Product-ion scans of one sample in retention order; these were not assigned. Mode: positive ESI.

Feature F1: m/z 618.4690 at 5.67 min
147.1186  3
369.3505  100
601.4519  12
618.4713  26

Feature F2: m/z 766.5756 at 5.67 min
184.0735  16
293.2106  34
369.3491  58
383.3286  100
439.3397  41
493.3116  58
605.4767  54
731.5265  30
731.5615  16
749.5275  51

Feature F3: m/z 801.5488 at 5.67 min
203.1426  7
219.1737  100
220.1436  4
728.4583  9
784.5192  39
798.9696  3
801.5443  54

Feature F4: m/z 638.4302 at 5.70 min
88.1132  23
335.1795  3
369.3531  4
453.1114  3
509.1856  18
565.2418  15
603.4884  2
621.3087  75
638.4293  100

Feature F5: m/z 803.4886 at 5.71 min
219.1745  100
220.1779  79
221.1807  20
730.4670  4
786.5287  34

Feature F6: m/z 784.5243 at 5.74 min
184.0735  65
219.1736  100
367.3327  30
369.3521  85
381.1926  16
383.3331  17
399.1941  13
731.5344  13
766.5483  36
767.5409  27

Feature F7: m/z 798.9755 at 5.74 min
149.0232  18
167.0335  9
184.0723  10
279.1585  12
369.3460  5
390.0314  5
391.2847  100
763.5781  11
780.5516  11
780.5798  13

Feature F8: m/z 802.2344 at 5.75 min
219.1742  100
220.1771  42
729.4615  3
784.5240  3
785.5259  22

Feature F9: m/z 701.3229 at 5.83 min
184.0738  100
337.2663  9
369.3572  23
370.3529  8
383.3239  21
550.4222  10
648.5117  23
666.5088  63
671.4636  14
684.4760  32

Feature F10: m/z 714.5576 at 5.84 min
184.0727  39
369.3526  4
502.4965  4
520.5057  8
542.4890  20
666.4818  42
685.0258  6
703.5692  100
704.5728  5
714.5541  85

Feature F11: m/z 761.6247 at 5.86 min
184.0730  26
703.5702  100

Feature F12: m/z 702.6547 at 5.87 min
124.9991  6
161.1316  4
184.0733  100
367.3230  4
369.3488  51
370.3520  5
667.5190  13
667.5411  5
684.5043  8
685.4063  5

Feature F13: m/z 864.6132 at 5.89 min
184.0728  11
806.5620  100
846.6094  4
864.6076  42

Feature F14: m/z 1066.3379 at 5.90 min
184.0737  14
542.4857  4
666.4786  5
703.5774  62
704.5754  35
705.5685  3
725.5529  46
726.5534  24
762.0455  3
1066.3392  100

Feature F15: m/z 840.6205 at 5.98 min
184.0733  18
782.5644  100
822.5988  29

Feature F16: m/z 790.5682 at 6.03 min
184.0737  12
369.3509  100
404.3875  35
589.4796  8
607.4662  7
731.4555  8
732.5499  4
737.5646  4
755.5737  10
773.5579  5

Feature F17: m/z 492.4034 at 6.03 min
102.1296  68
251.0488  21
299.1188  4
307.1088  22
363.1705  64
411.0868  7
419.2339  41
439.2575  11
475.3001  100
492.4029  30

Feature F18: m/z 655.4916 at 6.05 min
317.2185  2
337.2865  2
369.3527  9
370.3538  6
582.2359  3
602.5192  5
620.5197  15
638.3042  11
638.3360  2
655.4871  100

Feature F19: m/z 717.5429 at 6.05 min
184.0733  100
185.0782  4
369.3505  10
370.3554  4
383.3306  48
699.5359  13
699.5674  6

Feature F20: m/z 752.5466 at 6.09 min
367.3361  74
369.3512  100
383.3302  79
569.5070  17
573.4837  22
693.4959  24
699.5240  19
699.5521  43
717.5428  65
735.5504  31

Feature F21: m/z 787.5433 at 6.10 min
184.0725  30
367.3347  13
368.3416  16
369.3509  73
370.3539  100
727.5668  39
734.5396  24
752.5489  25
769.5753  11
770.5492  15

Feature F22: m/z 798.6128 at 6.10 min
149.0243  15
184.0728  18
279.1585  7
369.3527  32
391.2834  100
738.5637  34
763.5518  8
763.5802  7
780.5530  32
781.5502  10

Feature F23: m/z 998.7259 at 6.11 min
589.4745  4
605.4672  3
909.6501  2
927.6627  11
945.6721  19
963.6232  2
963.6860  14
980.7067  2
981.6703  2
998.7162  100

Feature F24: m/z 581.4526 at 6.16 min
277.1776  5
463.4125  11
519.4754  73
529.4584  6
547.4697  31
564.4956  100

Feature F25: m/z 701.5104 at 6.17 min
264.2685  24
265.2693  15
339.2967  9
369.3529  12
383.3308  61
503.5053  23
520.5047  9
521.5102  43
683.5617  100
684.4825  67

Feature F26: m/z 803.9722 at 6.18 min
184.0734  46
369.3510  8
370.3512  8
413.2675  8
621.4797  15
745.4752  14
782.5660  83
783.5657  100
784.5693  16
785.5881  6

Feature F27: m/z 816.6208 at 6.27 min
184.0732  14
758.5643  100
816.6163  24

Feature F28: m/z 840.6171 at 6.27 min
184.0732  14
782.5663  100
822.6327  8
840.6140  37

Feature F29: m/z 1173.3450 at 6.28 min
184.0733  10
758.5670  42
759.5700  15
780.5408  24
782.5645  100
783.5699  26
804.5444  18
805.5460  17
806.5630  14
1173.3339  55

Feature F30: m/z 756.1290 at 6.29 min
124.9996  8
184.0719  100
185.0900  8
367.3342  22
369.3527  30
370.3500  29
385.3525  9
702.5647  14
703.5665  8
734.5756  11

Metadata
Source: Rattus norvegicus
Genotype: high capacity runner
Time: 52 weeks of diet
Material: plasma
Feeding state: Fed
Method: reversed phase LC-QTOF
Treatment: ad libitum feeding
Study: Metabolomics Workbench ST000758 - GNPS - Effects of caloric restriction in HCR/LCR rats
